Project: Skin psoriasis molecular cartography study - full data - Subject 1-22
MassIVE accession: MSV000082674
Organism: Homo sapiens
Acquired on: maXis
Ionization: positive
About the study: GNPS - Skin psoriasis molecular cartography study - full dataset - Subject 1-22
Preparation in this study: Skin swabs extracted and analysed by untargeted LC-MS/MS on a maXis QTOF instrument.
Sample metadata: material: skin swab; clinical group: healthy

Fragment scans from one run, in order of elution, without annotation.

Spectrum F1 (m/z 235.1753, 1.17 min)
86.096	100
173.085	11
207.055	16

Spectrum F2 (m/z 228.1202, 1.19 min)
96.960	15
116.069	17
159.967	11
169.063	15
183.095	7
184.128	11
204.962	27
211.055	14
211.128	24
228.122	100

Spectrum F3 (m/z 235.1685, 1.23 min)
86.094	100
125.031	23
133.088	26
165.011	16
216.978	26
217.105	33

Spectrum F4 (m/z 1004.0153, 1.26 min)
228.121	16
385.347	12
528.823	11
582.791	12
644.003	5
807.604	14
943.992	100
945.010	47
978.743	8

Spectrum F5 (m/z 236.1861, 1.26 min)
86.095	100
87.092	45
229.983	61

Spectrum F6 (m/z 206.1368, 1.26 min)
77.079	4
124.089	5
146.067	2
159.089	4
170.122	8
186.997	3
188.069	39
188.125	13
189.076	9
189.131	4
206.136	100

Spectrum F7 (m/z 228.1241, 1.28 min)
118.090	100
167.056	70
177.979	58
186.944	48
204.972	44
216.972	12

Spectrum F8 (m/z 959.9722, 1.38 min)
232.151	25
384.950	17
418.938	12
432.994	23
504.872	5
542.099	13
628.631	29
715.168	23
784.325	16
949.961	5
959.978	100

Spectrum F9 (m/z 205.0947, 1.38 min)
102.061	6
118.064	7
144.076	5
146.064	8
159.087	11
170.063	10
188.070	100
188.125	8
189.143	7
205.093	26

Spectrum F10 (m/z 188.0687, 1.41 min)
140.024	10
141.959	10
146.057	10
153.953	10
163.941	7
164.116	8
168.980	14
181.949	10
181.973	13
188.069	100

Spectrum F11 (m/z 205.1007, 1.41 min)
118.081	3
144.090	7
146.060	23
159.091	10
160.084	7
169.081	8
170.063	6
188.071	100
189.075	23
189.152	3
190.069	8

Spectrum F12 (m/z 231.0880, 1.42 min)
86.096	100
90.977	65
128.108	82
152.995	66
183.114	57
184.118	90
213.937	93

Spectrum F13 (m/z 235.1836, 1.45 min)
86.081	4
86.096	15
87.105	3
193.080	3
210.955	2
212.996	3
215.142	3
218.108	4
235.182	100

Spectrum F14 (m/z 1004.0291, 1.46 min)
417.917	7
601.930	5
644.719	10
807.821	6
923.024	4
943.987	100
944.999	26

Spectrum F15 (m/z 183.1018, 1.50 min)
84.957	16
97.969	31
98.055	17
113.963	34
124.086	15
128.075	16
131.973	61
138.964	18
141.952	33
142.053	12
159.968	100
177.969	15
178.983	15
179.982	17
180.014	12
183.099	54

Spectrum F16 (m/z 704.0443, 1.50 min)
227.918	16
311.954	7
464.947	13
586.890	7
644.010	100
645.053	4
645.242	3
657.426	9
660.020	6
675.639	3

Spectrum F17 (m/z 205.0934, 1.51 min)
118.064	10
140.982	7
144.042	2
144.078	9
146.060	11
158.004	8
169.085	7
170.058	2
171.104	9
181.946	12
188.070	100
200.916	9
205.096	81

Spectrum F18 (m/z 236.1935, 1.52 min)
86.096	100
87.098	31
125.027	28
166.082	22

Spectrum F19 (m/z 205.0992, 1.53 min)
132.081	2
146.060	8
159.088	3
170.061	8
171.098	2
176.100	3
181.948	3
187.095	2
188.069	100
189.079	13
205.098	13

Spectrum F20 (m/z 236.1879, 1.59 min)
86.099	100
195.028	20
200.020	7
202.215	3
212.959	12
236.185	97

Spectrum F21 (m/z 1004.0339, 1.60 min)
84.079	24
86.097	23
281.107	14
320.084	23
363.979	16
501.153	11
525.131	8
677.976	7
694.630	11
800.571	10
806.699	6
864.873	13
872.022	7
922.023	19
928.456	4
944.004	100
944.992	20
946.001	9
946.555	8
950.402	12

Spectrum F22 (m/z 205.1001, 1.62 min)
118.063	7
132.076	3
144.044	2
146.058	4
159.099	3
161.093	4
169.081	3
177.015	3
186.000	2
188.071	100
189.075	17
190.076	3
195.029	3
205.097	33

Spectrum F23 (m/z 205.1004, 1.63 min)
142.056	3
144.081	7
147.069	3
159.093	11
170.056	5
181.947	5
186.957	5
188.070	100
188.227	6
189.072	9

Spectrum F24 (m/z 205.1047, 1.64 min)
96.958	3
109.102	4
118.065	4
132.082	2
144.071	4
146.058	11
159.089	8
170.065	5
171.105	6
186.956	3
188.072	100
189.078	8

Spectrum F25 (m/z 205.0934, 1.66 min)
144.078	3
146.062	7
160.097	2
160.132	3
163.001	2
169.087	4
186.949	2
188.071	100
189.076	16
194.956	3

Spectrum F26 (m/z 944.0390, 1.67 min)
376.716	29
446.958	48
451.400	44
532.960	29
607.812	53
677.773	52
701.134	60
740.893	40
846.852	100
849.747	40
860.788	28
926.652	25

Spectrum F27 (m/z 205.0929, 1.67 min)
144.079	7
146.055	3
159.099	6
160.075	3
169.084	3
186.929	3
188.069	100
189.075	14
205.095	29

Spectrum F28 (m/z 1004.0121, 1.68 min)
86.094	9
253.131	10
341.941	10
381.114	10
477.226	7
539.982	6
655.077	8
888.341	6
921.992	7
943.985	100
944.125	7
944.531	6
944.997	21
945.046	7
945.988	8
947.964	6

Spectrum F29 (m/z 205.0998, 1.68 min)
98.983	4
132.082	2
144.043	3
147.063	4
159.098	4
170.057	5
181.948	2
186.955	3
188.068	100
189.076	19
198.910	2
205.097	12

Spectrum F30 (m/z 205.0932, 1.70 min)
146.067	6
147.062	5
159.087	5
169.084	4
170.062	7
176.010	4
187.001	3
188.071	100
188.144	6
189.078	13
190.079	5

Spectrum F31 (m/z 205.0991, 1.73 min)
118.064	3
130.068	3
144.046	3
144.078	3
145.082	2
146.060	20
160.091	5
170.063	6
188.070	100
189.074	9

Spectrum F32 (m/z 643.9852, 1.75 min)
321.941	100
369.027	69
408.094	49
436.714	25
442.905	58
462.942	56
525.942	58

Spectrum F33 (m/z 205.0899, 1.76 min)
118.067	3
144.086	3
145.084	3
146.059	24
159.090	10
162.994	4
165.110	3
170.060	4
188.070	100
189.072	14

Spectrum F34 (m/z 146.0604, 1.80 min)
122.019	25
146.060	100

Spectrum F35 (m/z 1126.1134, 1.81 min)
144.079	7
188.068	25
189.069	6
197.034	3
205.097	100
206.106	17
345.120	4
393.866	4
438.885	5
510.772	3
565.966	6
621.972	3
645.024	3
650.973	8
789.970	5
811.126	3
919.037	3
922.014	12
923.011	5
924.001	3
943.985	3
1002.780	3
1052.981	4

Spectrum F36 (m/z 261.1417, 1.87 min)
132.102	100
159.089	27
198.111	51
213.974	72
221.119	69
238.986	26

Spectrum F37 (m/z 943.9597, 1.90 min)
365.100	100
371.156	65
396.882	52
420.055	72
437.951	44
451.939	28
530.676	63
606.630	32
644.008	35
737.307	49
877.851	40
917.913	27

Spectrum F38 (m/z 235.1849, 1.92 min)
86.094	100
200.033	4
225.015	10

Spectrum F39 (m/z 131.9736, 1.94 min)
86.098	61
87.096	79
88.014	100
113.957	16
130.087	67
131.973	80

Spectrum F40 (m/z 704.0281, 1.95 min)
279.147	5
310.951	20
314.895	14
343.044	13
354.867	16
365.991	16
418.029	11
446.977	12
488.979	13
532.910	10
533.718	12
622.018	15
644.013	100
647.399	8

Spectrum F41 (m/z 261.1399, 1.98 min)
125.029	60
198.117	43
200.935	78
203.073	52
214.922	68
219.015	59
220.050	52
236.880	51
239.944	41
243.040	47
244.120	100

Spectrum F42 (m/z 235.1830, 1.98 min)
86.097	10
98.100	3
125.034	2
164.010	2
173.963	2
216.162	2
217.050	3
217.119	1
218.108	2
235.181	100

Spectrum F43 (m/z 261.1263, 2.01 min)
121.066	100
123.079	50
132.165	16
170.054	78
184.138	79
227.073	53
245.095	63
256.944	84

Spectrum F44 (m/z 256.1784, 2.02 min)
133.102	20
136.904	9
239.144	100
240.154	29

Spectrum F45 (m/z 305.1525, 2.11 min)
137.058	48
185.164	44
194.979	48
201.180	59
215.887	35
221.058	53
227.160	36
234.063	100
257.033	67
287.031	53

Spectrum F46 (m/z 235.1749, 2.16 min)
86.098	16
192.945	4
199.059	4
201.118	6
206.034	4
206.972	3
212.960	4
228.962	5
235.179	100

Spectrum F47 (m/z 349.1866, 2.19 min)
110.978	8
185.078	16
233.135	7
273.220	5
328.049	5
349.181	100

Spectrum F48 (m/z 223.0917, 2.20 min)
102.971	8
149.020	15
159.973	9
187.136	12
198.961	14
217.041	7
223.093	100

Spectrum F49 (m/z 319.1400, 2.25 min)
125.036	15
157.080	14
209.063	13
227.088	12
259.122	11
261.133	10
301.961	14
302.212	9
319.135	100

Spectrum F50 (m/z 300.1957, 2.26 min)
83.086	11
95.085	11
153.056	12
160.080	14
177.108	8
221.139	12
225.120	8
257.253	14
258.251	8
272.194	12
283.177	100
284.178	11

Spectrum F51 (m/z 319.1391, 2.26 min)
176.935	4
189.058	8
199.176	6
200.108	5
201.120	8
205.014	9
209.080	6
210.092	13
227.094	11
230.032	7
246.109	8
257.096	15
281.110	7
284.107	6
319.138	100
